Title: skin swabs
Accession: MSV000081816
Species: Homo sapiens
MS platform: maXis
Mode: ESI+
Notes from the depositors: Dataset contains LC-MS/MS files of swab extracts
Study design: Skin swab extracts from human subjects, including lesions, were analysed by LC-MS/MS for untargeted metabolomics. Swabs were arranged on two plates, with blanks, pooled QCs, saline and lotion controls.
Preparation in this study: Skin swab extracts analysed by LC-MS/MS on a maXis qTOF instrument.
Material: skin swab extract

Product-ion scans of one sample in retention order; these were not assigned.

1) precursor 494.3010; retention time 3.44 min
89.060 46
103.039 11
133.085 100
146.093 11
177.113 37
193.052 14
199.122 11
221.135 27
243.149 10
494.306 17

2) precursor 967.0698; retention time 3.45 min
187.082 4
246.079 3
565.966 3
677.984 5
790.004 14
791.006 4
862.951 3
922.009 100
923.016 18
964.470 3

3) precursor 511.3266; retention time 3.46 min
87.044 21
89.063 25
103.039 54
103.075 30
133.086 94
177.110 100
221.137 53
243.149 20
333.065 23
502.809 20

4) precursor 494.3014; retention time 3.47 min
89.059 33
103.034 32
130.107 23
133.086 54
175.089 26
177.111 100
193.049 32
397.248 33
472.319 24
494.306 50

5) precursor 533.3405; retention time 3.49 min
89.060 46
133.086 100
177.113 26
193.048 83
237.074 45
515.339 32
519.244 68
524.822 25
525.331 27
527.298 26

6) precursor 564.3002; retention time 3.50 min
89.057 50
133.084 46
177.113 29
207.116 24
334.135 22
519.243 23
560.813 27
561.242 26
561.303 44
564.300 100

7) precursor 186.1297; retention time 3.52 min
75.027 44
99.062 47
107.050 29
114.969 34
117.978 39
145.105 66
161.936 38
163.117 100
169.090 38
186.128 81

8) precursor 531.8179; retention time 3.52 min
89.062 81
103.077 84
133.084 80
161.098 53
177.113 83
191.090 50
191.128 84
193.048 100
515.330 54
525.329 52

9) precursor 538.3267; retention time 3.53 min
89.063 28
133.086 100
134.091 52
177.112 36
191.087 24
193.048 29
221.137 36
243.157 24
265.167 32
325.124 31

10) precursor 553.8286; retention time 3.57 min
103.038 95
133.086 80
160.105 70
177.108 81
189.113 60
221.139 72
441.288 61
551.301 100
552.226 94
552.294 82

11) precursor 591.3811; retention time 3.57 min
89.058 52
133.085 100
177.112 33
199.126 10
221.136 34
265.166 14
309.190 15
589.312 25
589.816 16
591.378 33

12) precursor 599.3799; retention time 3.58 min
89.060 24
133.086 66
177.113 45
298.165 11
590.866 93
591.369 51
591.870 23
593.348 29
593.850 13
599.382 100

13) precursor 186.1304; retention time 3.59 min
127.092 21
128.098 19
130.135 23
135.951 23
143.995 20
145.104 60
163.115 100
164.118 34
181.130 25
186.134 68

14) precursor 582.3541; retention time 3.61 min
89.059 32
102.072 19
133.087 100
154.087 15
177.109 32
221.145 24
253.131 18
310.194 15
325.122 19
400.135 16

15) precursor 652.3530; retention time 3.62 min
177.094 19
283.187 21
319.704 20
555.052 20
619.203 20
642.846 24
646.357 19
649.187 19
649.925 28
652.354 100

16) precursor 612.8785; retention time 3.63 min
89.062 26
133.087 87
134.092 21
177.113 100
178.117 29
276.155 16
353.225 16
397.745 24
604.918 15
611.325 33

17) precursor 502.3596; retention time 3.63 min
89.061 41
147.101 24
179.117 13
207.084 13
228.118 13
317.144 14
485.328 100
487.335 20
500.333 21
502.357 56

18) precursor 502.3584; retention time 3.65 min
133.086 17
147.102 32
175.130 20
219.167 18
307.210 19
485.283 17
485.326 56
486.340 25
495.790 19
502.356 100

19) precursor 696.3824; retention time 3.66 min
124.068 21
193.056 21
314.098 18
459.229 21
503.248 19
539.298 21
546.971 24
693.449 18
693.772 20
696.377 100

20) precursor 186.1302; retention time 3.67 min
95.015 7
117.073 9
130.068 12
130.892 3
140.991 11
145.102 24
161.969 5
163.115 100
181.127 7
186.133 30

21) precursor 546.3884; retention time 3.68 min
133.085 17
147.102 31
263.203 20
310.685 17
351.245 18
365.239 18
477.272 20
529.354 93
544.346 19
546.386 100

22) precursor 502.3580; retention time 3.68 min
84.044 25
87.049 32
89.055 31
133.083 53
315.157 25
317.702 23
349.210 24
466.082 26
485.330 84
502.365 100

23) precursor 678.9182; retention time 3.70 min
87.100 18
89.060 64
133.087 70
177.110 25
237.073 47
252.150 16
353.214 16
675.385 18
677.359 100
678.919 37

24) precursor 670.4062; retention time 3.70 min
89.056 59
133.085 73
177.110 100
265.161 60
281.101 46
309.194 79
622.030 81
651.315 39
654.274 40
668.347 40

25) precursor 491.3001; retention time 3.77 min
89.059 57
102.068 13
131.070 9
133.086 100
164.102 12
175.097 12
177.111 47
199.125 15
221.138 35
265.163 9

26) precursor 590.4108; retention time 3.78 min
101.061 44
131.069 43
133.089 79
147.095 54
199.130 45
229.084 45
558.307 47
573.397 100
574.389 44
588.138 45

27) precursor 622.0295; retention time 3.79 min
133.085 12
147.103 8
209.028 7
245.936 8
274.933 7
383.704 7
395.970 7
540.005 12
558.010 8
622.028 100

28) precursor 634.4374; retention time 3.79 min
89.063 12
133.086 16
175.113 14
403.150 11
410.738 18
440.310 14
617.422 28
631.914 14
632.426 13
634.437 100

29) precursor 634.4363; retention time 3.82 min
147.099 26
217.077 14
228.123 12
284.005 11
385.195 12
602.280 15
617.261 25
617.634 15
619.406 13
634.437 100

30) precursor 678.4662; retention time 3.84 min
133.088 29
240.126 14
249.184 13
315.198 14
389.189 13
491.801 15
501.308 13
520.276 16
632.879 20
678.465 100

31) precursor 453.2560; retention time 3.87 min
103.074 30
177.112 37
193.049 100
205.144 39
221.140 30
237.080 47
238.184 29
298.168 29
375.134 36
437.236 32

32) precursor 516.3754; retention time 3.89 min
103.074 39
133.085 63
147.101 30
148.105 35
161.096 30
205.144 75
266.179 28
277.207 41
315.178 28
499.344 100

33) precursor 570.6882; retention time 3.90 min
89.060 76
104.043 23
117.093 43
131.068 26
133.085 100
147.067 27
177.111 56
215.132 27
243.148 25
485.293 35

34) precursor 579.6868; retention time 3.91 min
89.058 100
111.072 19
117.095 19
133.088 97
177.110 60
221.142 29
228.121 32
309.204 20
317.682 22
459.284 18

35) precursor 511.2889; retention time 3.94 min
87.044 8
89.062 13
133.085 16
177.110 13
193.049 100
194.054 8
228.123 7
237.075 30
238.082 8
242.129 7

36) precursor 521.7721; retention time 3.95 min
133.086 20
177.112 23
193.049 100
237.075 46
238.080 7
281.103 8
325.133 10
328.152 7
513.256 10
519.283 6

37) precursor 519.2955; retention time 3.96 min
127.037 15
193.049 100
194.047 20
234.153 17
237.076 38
325.128 17
379.198 17
460.230 20
517.083 16
517.388 17

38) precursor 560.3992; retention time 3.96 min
89.060 20
131.069 20
207.125 17
219.127 21
275.151 22
433.260 18
455.285 19
543.379 53
544.381 28
560.394 100

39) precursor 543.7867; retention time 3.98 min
133.083 16
149.025 30
175.096 11
193.049 100
237.076 36
238.079 13
243.152 10
281.100 13
533.293 12
536.290 9

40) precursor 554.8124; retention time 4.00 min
89.076 11
133.088 12
147.078 9
177.116 34
193.049 100
194.065 10
237.073 44
281.109 12
387.133 9
553.258 23

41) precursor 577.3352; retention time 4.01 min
133.086 30
154.062 10
177.114 17
193.051 100
237.075 68
238.076 10
243.156 13
557.348 13
574.392 11
575.265 16

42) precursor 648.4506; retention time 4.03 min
89.061 47
103.075 33
147.100 24
261.133 23
323.158 19
369.287 18
392.191 17
631.436 41
646.433 20
648.460 100

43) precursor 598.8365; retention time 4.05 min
133.084 38
173.132 15
193.053 100
237.077 54
393.001 12
491.272 17
516.154 12
580.085 13
596.369 11
597.282 28

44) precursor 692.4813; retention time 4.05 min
87.047 19
177.112 32
192.108 17
193.050 27
269.122 20
389.207 16
553.834 15
675.445 34
690.450 19
692.479 100

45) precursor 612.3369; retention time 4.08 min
133.086 93
177.110 36
193.049 100
237.072 74
243.154 31
317.168 29
325.133 33
504.264 29
601.812 28
610.358 34

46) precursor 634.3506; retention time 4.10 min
121.026 24
131.057 22
133.083 26
193.053 92
237.075 100
281.102 77
325.124 23
355.132 21
369.159 28
616.423 36

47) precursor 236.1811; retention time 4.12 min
81.077 23
95.088 18
149.097 27
171.113 87
172.117 50
183.178 16
212.968 16
219.139 18
226.216 100
236.178 21

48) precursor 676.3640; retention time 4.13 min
89.058 17
117.091 20
193.051 100
219.060 15
237.078 54
281.107 26
325.132 19
622.373 15
667.362 17
676.368 34

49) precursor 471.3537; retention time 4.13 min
133.086 75
149.025 27
159.113 23
171.114 78
177.109 38
193.047 72
194.057 44
295.687 25
309.199 31
471.353 100

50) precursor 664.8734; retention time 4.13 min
131.077 42
133.084 71
146.057 38
193.050 100
194.055 45
237.079 92
243.150 40
281.102 61
622.036 48
634.358 39

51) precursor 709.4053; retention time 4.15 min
177.111 65
193.053 48
237.075 100
281.099 50
364.915 49
374.197 50
690.843 49
707.339 68
707.708 51
707.846 86

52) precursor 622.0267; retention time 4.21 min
87.041 10
262.120 7
331.948 6
384.747 5
414.233 5
425.223 5
540.009 8
618.443 7
619.440 9
622.027 100

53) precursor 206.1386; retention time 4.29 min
87.087 7
102.065 8
126.089 9
138.129 6
188.126 18
206.135 100

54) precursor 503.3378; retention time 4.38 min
87.043 8
89.059 16
133.085 20
196.074 9
237.075 11
251.117 9
295.136 9
306.680 9
320.113 11
503.336 100

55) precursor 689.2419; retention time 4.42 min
89.057 11
133.086 8
177.106 11
193.050 11
216.978 9
353.212 7
355.190 9
586.837 9
687.107 10
689.240 100

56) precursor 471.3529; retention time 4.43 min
133.088 18
147.071 15
171.110 53
187.136 17
226.219 96
227.217 21
233.117 25
433.254 16
438.712 17
471.354 100

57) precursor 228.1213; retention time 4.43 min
96.085 20
97.990 18
109.097 20
133.095 14
161.096 21
185.039 17
193.155 18
211.077 25
217.005 13
228.124 100

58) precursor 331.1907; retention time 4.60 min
84.081 14
183.116 16
203.105 11
226.217 23
233.111 11
245.149 12
252.191 14
269.188 18
329.278 100
331.193 62

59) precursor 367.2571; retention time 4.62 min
167.104 73
185.132 43
263.141 38
303.195 87
305.210 54
331.188 89
335.225 48
348.223 56
349.193 57
365.279 100

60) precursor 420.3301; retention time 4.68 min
103.074 9
122.069 9
125.058 13
147.108 14
206.136 26
252.120 11
270.247 20
359.216 18
402.235 10
420.329 100
